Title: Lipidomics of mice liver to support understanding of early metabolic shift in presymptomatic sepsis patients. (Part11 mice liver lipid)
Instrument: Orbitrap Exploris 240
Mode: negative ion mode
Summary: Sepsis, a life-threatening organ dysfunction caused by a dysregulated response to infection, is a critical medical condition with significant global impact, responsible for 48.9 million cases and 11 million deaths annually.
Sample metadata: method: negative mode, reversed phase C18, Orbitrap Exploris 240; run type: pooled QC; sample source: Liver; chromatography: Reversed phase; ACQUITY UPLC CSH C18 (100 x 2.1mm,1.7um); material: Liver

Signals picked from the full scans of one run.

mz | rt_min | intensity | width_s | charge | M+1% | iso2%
1024.504 | 6.33 | 5.7e5 | 7 | - | - | -
749.495 | 6.33 | 3.8e5 | 4 | - | - | -
885.549 | 6.33 | 2.6e5 | 5 | - | - | -
956.517 | 6.34 | 9.6e5 | 8 | 1 | 56 | -
871.532 | 6.34 | 9.5e5 | 7 | 1 | 50 | -
849.119 | 6.34 | 7.8e5 | 6 | - | - | -
816.531 | 6.34 | 6.1e5 | 7 | - | - | -
929.132 | 6.34 | 4.9e5 | 5 | 1 | 87 | -
881.154 | 6.34 | 3.2e5 | 5 | - | - | -
997.160 | 6.34 | 2.7e5 | 7 | - | - | -
1009.130 | 6.35 | 8.4e5 | 8 | 1 | 71 | 67
655.068 | 6.35 | 5.3e5 | 7 | 1 | 64 | -
813.192 | 6.35 | 4.0e5 | 7 | - | - | -
932.140 | 6.35 | 3.6e5 | 5 | - | - | -
773.067 | 6.35 | 3.0e5 | 2 | - | - | -
963.538 | 6.35 | 2.7e5 | 5 | - | - | -
747.121 | 6.35 | 2.1e5 | 3 | - | - | -
911.530 | 6.35 | 1.7e5 | 3 | - | - | -
853.134 | 6.36 | 7.2e5 | 9 | 1 | 76 | 88
877.129 | 6.36 | 5.1e5 | 10 | 1 | 89 | 72
786.508 | 6.36 | 3.3e5 | 7 | - | - | -
1013.122 | 6.36 | 1.9e5 | 5 | - | - | -
880.154 | 6.37 | 5.1e5 | 5 | - | - | -
967.174 | 6.37 | 4.7e5 | 10 | 1 | 82 | 104
221.025 | 6.37 | 4.3e5 | 8 | - | - | -
956.145 | 6.37 | 3.0e5 | 2 | 1 | 77 | 68
346.018 | 6.37 | 1.9e5 | 6 | - | - | -
1007.148 | 6.38 | 6.2e5 | 8 | 1 | 99 | -
1083.146 | 6.38 | 3.1e5 | 7 | 1 | 84 | 81
780.480 | 6.38 | 2.2e5 | 7 | 1 | 41 | -
894.205 | 6.38 | 2.0e5 | 7 | 1 | 87 | -
494.245 | 6.38 | 1.7e5 | 5 | - | - | -
210.950 | 6.39 | 9.2e5 | 8 | - | - | -
256.955 | 6.39 | 8.8e5 | 6 | - | - | -
341.049 | 6.39 | 3.2e5 | 6 | - | - | -
998.160 | 6.39 | 2.2e5 | 7 | - | - | -
1003.152 | 6.39 | 1.7e5 | 3 | - | - | -
299.002 | 6.41 | 3.6e5 | 8 | - | - | -
221.842 | 6.41 | 1.9e5 | 5 | - | - | -
960.071 | 6.42 | 7.1e5 | 7 | 1 | 54 | -
493.242 | 6.42 | 3.8e5 | 8 | - | - | -
310.931 | 6.42 | 2.0e5 | 8 | - | - | -
769.148 | 6.43 | 8.1e5 | 5 | 1 | 57 | -
873.159 | 6.43 | 4.0e5 | 8 | - | - | -
954.049 | 6.44 | 7.1e5 | 9 | - | - | -
945.019 | 6.44 | 3.3e5 | 2 | 1 | 50 | 41
964.076 | 6.44 | 3.3e5 | 7 | 1 | 46 | -
944.020 | 6.44 | 3.0e5 | 6 | - | - | -
219.845 | 6.44 | 3.0e5 | 6 | - | - | -
942.022 | 6.44 | 2.4e5 | 6 | - | - | -
943.023 | 6.44 | 2.3e5 | 4 | - | - | -
778.044 | 6.44 | 2.3e5 | 3 | 1 | 57 | 109
790.071 | 6.44 | 1.9e5 | 4 | - | - | -
994.048 | 6.44 | 1.8e5 | 6 | - | - | -
235.926 | 6.44 | 1.7e5 | 6 | - | - | -
207.837 | 6.44 | 1.7e5 | 4 | - | - | -
434.872 | 6.44 | 1.6e5 | 6 | - | - | -
372.901 | 6.45 | 2.6e5 | 10 | - | - | -
502.859 | 6.45 | 1.6e5 | 5 | - | - | -
981.132 | 6.46 | 2.3e5 | 4 | - | - | -
845.149 | 6.46 | 2.3e5 | 3 | - | - | -
754.178 | 6.47 | 6.9e5 | 3 | - | - | -
817.073 | 6.47 | 2.8e5 | 3 | - | - | -
746.209 | 6.47 | 1.7e5 | 3 | - | - | -
863.163 | 6.48 | 1.7e6 | 6 | 1 | 79 | 75
766.095 | 6.48 | 5.5e5 | 7 | - | - | -
876.575 | 6.48 | 4.8e5 | 4 | - | - | -
733.481 | 6.48 | 3.4e5 | 5 | - | - | -
774.069 | 6.49 | 9.1e5 | 8 | - | - | -
823.062 | 6.49 | 7.4e5 | 9 | - | - | -
851.122 | 6.49 | 7.2e5 | 8 | - | - | -
767.092 | 6.49 | 6.0e5 | 5 | 1 | 54 | -
777.063 | 6.49 | 3.9e5 | 5 | - | - | -
736.491 | 6.50 | 1.6e6 | 7 | 1 | 48 | -
771.146 | 6.50 | 1.5e6 | 10 | 1 | 68 | 71
850.559 | 6.50 | 5.1e5 | 5 | - | - | -
870.045 | 6.50 | 4.9e5 | 5 | - | - | -
288.937 | 6.50 | 3.2e5 | 11 | - | - | -
812.033 | 6.51 | 1.6e6 | 8 | 1 | 53 | -
644.124 | 6.51 | 9.4e5 | 6 | - | - | -
742.155 | 6.51 | 6.3e5 | 9 | - | - | -
813.194 | 6.51 | 5.0e5 | 7 | - | - | -
775.066 | 6.52 | 1.1e6 | 9 | - | - | -
725.143 | 6.52 | 8.9e5 | 8 | - | - | -
867.123 | 6.52 | 5.1e5 | 6 | - | - | -
768.189 | 6.52 | 4.1e5 | 11 | - | - | -
868.047 | 6.54 | 7.5e5 | 8 | - | - | -
767.130 | 6.54 | 7.3e5 | 7 | - | - | -
595.200 | 6.54 | 7.2e5 | 6 | - | - | -
227.496 | 6.54 | 5.4e5 | 7 | - | - | -
1422.260 | 6.54 | 4.5e5 | 5 | - | - | -
822.062 | 6.55 | 1.7e6 | 10 | - | - | -
611.132 | 6.55 | 1.3e6 | 8 | 1 | 56 | 52
773.068 | 6.55 | 1.1e6 | 10 | - | - | -
740.546 | 6.55 | 8.6e5 | 6 | - | - | -
878.077 | 6.55 | 7.2e5 | 5 | - | - | -
227.493 | 6.55 | 5.8e5 | 7 | - | - | -
774.143 | 6.55 | 5.3e5 | 8 | - | - | -
595.170 | 6.56 | 1.7e6 | 8 | - | - | -
201.071 | 6.56 | 1.3e6 | 6 | - | - | -
849.121 | 6.56 | 1.3e6 | 10 | 1 | 61 | -
203.074 | 6.56 | 1.1e6 | 8 | - | - | -
783.063 | 6.56 | 7.3e5 | 8 | - | - | -
819.141 | 6.56 | 6.0e5 | 6 | - | - | -
753.155 | 6.57 | 9.5e5 | 7 | - | - | -
776.067 | 6.57 | 7.4e5 | 8 | - | - | -
781.068 | 6.57 | 7.1e5 | 8 | - | - | -
440.889 | 6.57 | 5.1e5 | 18 | - | - | -
203.082 | 6.58 | 1.1e6 | 8 | - | - | -
842.145 | 6.58 | 4.7e5 | 10 | - | - | -
788.546 | 6.61 | 9.3e5 | 8 | 1 | 40 | -
868.531 | 6.61 | 3.3e5 | 5 | - | - | -
570.846 | 6.61 | 2.9e5 | 5 | - | - | -
954.122 | 6.62 | 4.4e5 | 12 | 1 | 92 | -
545.346 | 6.62 | 2.7e5 | 5 | - | - | -
294.885 | 6.62 | 1.6e5 | 5 | - | - | -
249.978 | 6.63 | 3.2e5 | 12 | - | - | -
372.901 | 6.63 | 3.2e5 | 5 | - | - | -
563.334 | 6.63 | 2.9e5 | 5 | - | - | -
215.869 | 6.63 | 2.8e5 | 6 | - | - | -
931.680 | 6.63 | 2.8e5 | 5 | - | - | -
888.674 | 6.63 | 2.0e5 | 3 | - | - | -
547.322 | 6.64 | 1.7e6 | 6 | 1 | 35 | 8
556.218 | 6.64 | 8.6e5 | 5 | 1 | 35 | 61
288.936 | 6.64 | 4.8e5 | 7 | - | - | -
953.122 | 6.64 | 4.3e5 | 13 | - | - | -
421.226 | 6.64 | 3.3e5 | 5 | - | - | -
343.994 | 6.64 | 1.9e5 | 5 | - | - | -
1081.157 | 6.64 | 1.8e5 | 7 | - | - | -
248.900 | 6.64 | 1.7e5 | 5 | - | - | -
221.025 | 6.65 | 1.2e6 | 29 | - | - | -
547.192 | 6.65 | 6.9e5 | 6 | - | - | -
590.333 | 6.65 | 4.8e5 | 6 | - | - | -
597.304 | 6.65 | 3.6e5 | 6 | 1 | 45 | -
600.225 | 6.65 | 3.5e5 | 4 | - | - | -
325.184 | 6.65 | 2.7e5 | 7 | - | - | -
486.279 | 6.65 | 1.9e5 | 4 | - | - | -
869.184 | 6.67 | 3.1e5 | 7 | 1 | 84 | -
1095.219 | 6.68 | 3.9e5 | 5 | 1 | 84 | 84
867.187 | 6.68 | 2.8e5 | 7 | - | - | -
219.845 | 6.68 | 2.1e5 | 6 | - | - | -
225.897 | 6.68 | 1.9e5 | 7 | - | - | -
1019.201 | 6.69 | 2.2e5 | 7 | 1 | 64 | 44
207.976 | 6.70 | 4.1e5 | 17 | - | - | -
877.524 | 6.70 | 2.2e5 | 6 | 1 | 59 | -
228.960 | 6.70 | 1.9e5 | 7 | - | - | -
346.018 | 6.71 | 4.4e5 | 29 | - | - | -
815.554 | 6.71 | 4.2e5 | 7 | 1 | 42 | -
933.127 | 6.73 | 4.4e5 | 6 | 1 | 81 | 67
743.138 | 6.73 | 3.4e5 | 15 | - | - | -
932.147 | 6.73 | 3.1e5 | 4 | - | - | -
1050.511 | 6.73 | 2.3e5 | 13 | - | - | -
1111.480 | 6.73 | 1.7e5 | 14 | - | - | -
981.227 | 6.73 | 1.7e5 | 7 | - | - | -
840.531 | 6.74 | 1.2e6 | 12 | - | - | -
976.131 | 6.74 | 6.2e5 | 9 | 1 | 66 | -
712.492 | 6.74 | 5.9e5 | 8 | 1 | 50 | -
387.097 | 6.74 | 3.2e5 | 12 | 1 | 38 | -
962.080 | 6.74 | 2.8e5 | 3 | 1 | 69 | 59
843.534 | 6.74 | 2.8e5 | 11 | - | - | -
979.130 | 6.74 | 2.5e5 | 4 | - | - | -
745.115 | 6.75 | 4.8e5 | 5 | 1 | 67 | 58
240.058 | 6.75 | 3.6e5 | 12 | - | - | -
935.530 | 6.75 | 3.3e5 | 13 | 1 | 40 | -
241.056 | 6.75 | 3.0e5 | 12 | - | - | -
866.162 | 6.75 | 2.3e5 | 6 | - | - | -
1044.171 | 6.75 | 1.7e5 | 8 | 1 | 67 | 83
1027.144 | 6.75 | 1.7e5 | 10 | - | - | -
655.067 | 6.76 | 5.4e5 | 6 | - | - | -
867.549 | 6.76 | 4.8e5 | 21 | - | - | -
656.068 | 6.76 | 4.0e5 | 6 | 1 | 61 | 37
744.139 | 6.76 | 2.3e5 | 9 | - | - | -
803.194 | 6.77 | 7.0e5 | 8 | 1 | 76 | 66
909.552 | 6.77 | 5.5e5 | 8 | 1 | 47 | 19
863.163 | 6.77 | 4.7e5 | 8 | - | - | -
864.163 | 6.77 | 4.7e5 | 7 | - | - | -
903.525 | 6.77 | 3.8e5 | 12 | - | - | -
1028.143 | 6.77 | 1.8e5 | 11 | 1 | 77 | -
978.129 | 6.78 | 3.8e5 | 11 | - | - | -
1055.535 | 6.78 | 3.1e5 | 7 | - | - | -
998.495 | 6.78 | 2.0e5 | 12 | 1 | 53 | 58
876.145 | 6.80 | 6.5e5 | 10 | - | - | -
964.540 | 6.80 | 3.9e5 | 12 | - | - | -
491.359 | 6.80 | 3.3e5 | 12 | - | - | -
921.557 | 6.80 | 2.4e5 | 11 | - | - | -
806.495 | 6.80 | 1.9e5 | 12 | - | - | -
790.542 | 6.80 | 1.8e5 | 10 | 1 | 61 | -
841.535 | 6.81 | 7.6e5 | 12 | 1 | 72 | -
902.522 | 6.81 | 6.7e5 | 12 | - | - | -
934.520 | 6.81 | 4.8e5 | 11 | - | - | -
908.518 | 6.81 | 3.8e5 | 14 | - | - | -
850.645 | 6.81 | 3.8e5 | 8 | - | - | -
298.047 | 6.81 | 3.0e5 | 11 | - | - | -
639.037 | 6.81 | 2.6e5 | 8 | 1 | 60 | -
850.697 | 6.81 | 2.0e5 | 8 | - | - | -
904.525 | 6.81 | 1.7e5 | 10 | - | - | -
373.045 | 6.81 | 1.6e5 | 9 | - | - | -
891.177 | 6.82 | 4.1e5 | 7 | 1 | 66 | -
494.244 | 6.82 | 2.8e5 | 29 | - | - | -
868.551 | 6.82 | 2.8e5 | 22 | - | - | -
